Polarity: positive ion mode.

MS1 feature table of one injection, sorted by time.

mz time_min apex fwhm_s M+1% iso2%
119.056 2.12 9.1e0 5 - -
405.037 2.15 1.0e1 4 - -
127.040 2.16 1.1e1 3 - -
113.968 2.17 2.7e1 8 - -
100.508 2.17 7.8e0 5 - -
143.047 2.17 7.1e0 4 - -
143.954 2.18 9.9e0 3 - -
183.978 2.21 5.5e0 4 - -
141.965 2.22 7.1e1 20 - -
129.041 2.22 1.2e1 3 - -
130.973 2.23 6.4e1 4 - -
111.973 2.24 6.3e0 3 - -
137.078 2.25 7.1e0 4 - -
147.068 2.25 6.1e0 4 - -
322.128 2.25 5.1e0 6 - -
129.058 2.26 4.1e0 3 - -
126.964 2.26 3.0e0 3 - -
156.969 2.27 1.4e1 4 - -
128.951 2.27 1.9e1 5 - -
143.042 2.27 6.1e0 4 - -
111.030 2.29 3.2e1 6 - -
182.989 2.33 1.7e1 6 - -
130.970 2.33 6.9e1 8 - -
111.022 2.33 3.5e1 6 - -
143.964 2.33 2.0e1 5 - -
172.981 2.35 4.1e0 5 - -
102.097 2.38 8.1e0 5 - -
110.026 2.40 1.2e1 6 - -
112.018 2.41 9.9e0 4 - -
186.960 2.42 4.8e1 4 - -
391.270 2.42 6.1e0 6 - -
130.974 2.44 6.5e1 16 - -
102.021 2.44 9.1e0 2 - -
110.019 2.45 1.5e1 5 - -
167.092 2.49 3.2e0 5 - -
156.973 2.49 1.4e1 4 - -
101.048 2.50 9.0e0 4 - -
202.960 2.51 1.5e1 3 - -
114.970 2.51 1.3e1 5 - -
200.961 2.51 6.1e0 3 - -
159.969 2.52 2.0e1 5 - -
113.968 2.53 3.2e1 5 - -
182.978 2.54 2.2e1 3 - -
129.052 2.54 6.1e0 4 - -
119.056 2.55 1.0e1 4 - -
158.003 2.57 2.6e1 3 - -
100.505 2.59 1.0e1 2 - -
130.969 2.60 7.5e1 4 - -
112.970 2.60 5.4e0 4 - -
119.063 2.60 5.3e0 6 - -
434.171 2.60 9.7e1 4 - -
207.020 2.61 4.1e0 6 - -
338.087 2.63 1.4e1 4 - -
102.027 2.63 1.2e1 5 - -
151.949 2.63 5.5e0 5 - -
130.973 2.64 5.4e1 4 - -
111.022 2.64 3.5e1 5 - -
149.954 2.64 9.1e0 7 - -
157.035 2.64 8.1e0 4 - -
102.009 2.64 6.9e0 3 - -
169.052 2.65 2.2e1 3 - -
558.946 2.66 4.1e0 4 - -
140.955 2.67 6.1e0 3 - -
114.972 2.68 1.4e1 4 - -
555.959 2.69 6.1e0 4 - -
308.097 2.72 7.7e1 3 - -
101.048 2.73 1.2e1 2 - -
114.968 2.74 1.1e1 4 - -
114.992 2.75 7.3e0 4 - -
130.008 2.76 6.2e0 4 - -
130.973 2.77 6.3e1 4 - -
110.019 2.77 1.4e1 6 - -
102.099 2.77 9.1e0 4 - -
201.019 2.77 6.1e0 5 - -
177.077 2.77 6.1e0 5 - -
113.968 2.80 3.5e1 10 - -
129.042 2.82 1.4e1 8 - -
130.016 2.82 1.2e1 4 - -
100.512 2.82 5.8e0 4 - -
139.998 2.83 4.1e0 6 - -
143.959 2.85 1.4e1 3 - -
130.970 2.87 6.5e1 7 - -
169.978 2.87 7.1e0 3 - -
159.966 2.88 1.7e1 4 - -
110.023 2.88 1.5e1 4 - -
130.974 2.88 6.4e1 10 - -
176.987 2.88 6.2e0 5 - -
111.975 2.89 9.1e0 4 - -
102.011 2.90 5.1e0 4 - -
101.039 2.90 4.6e0 4 - -
113.972 2.92 2.9e1 6 - -
102.100 2.93 5.1e0 7 - -
112.022 2.96 1.3e1 10 - -
203.057 2.98 4.1e0 6 - -
142.975 2.99 8.7e0 7 - -
129.039 2.99 8.2e0 4 - -
143.954 3.01 5.1e0 3 - -
110.017 3.04 1.8e1 5 - -
117.935 3.04 1.0e1 3 - -
130.972 3.04 7.8e1 12 - -
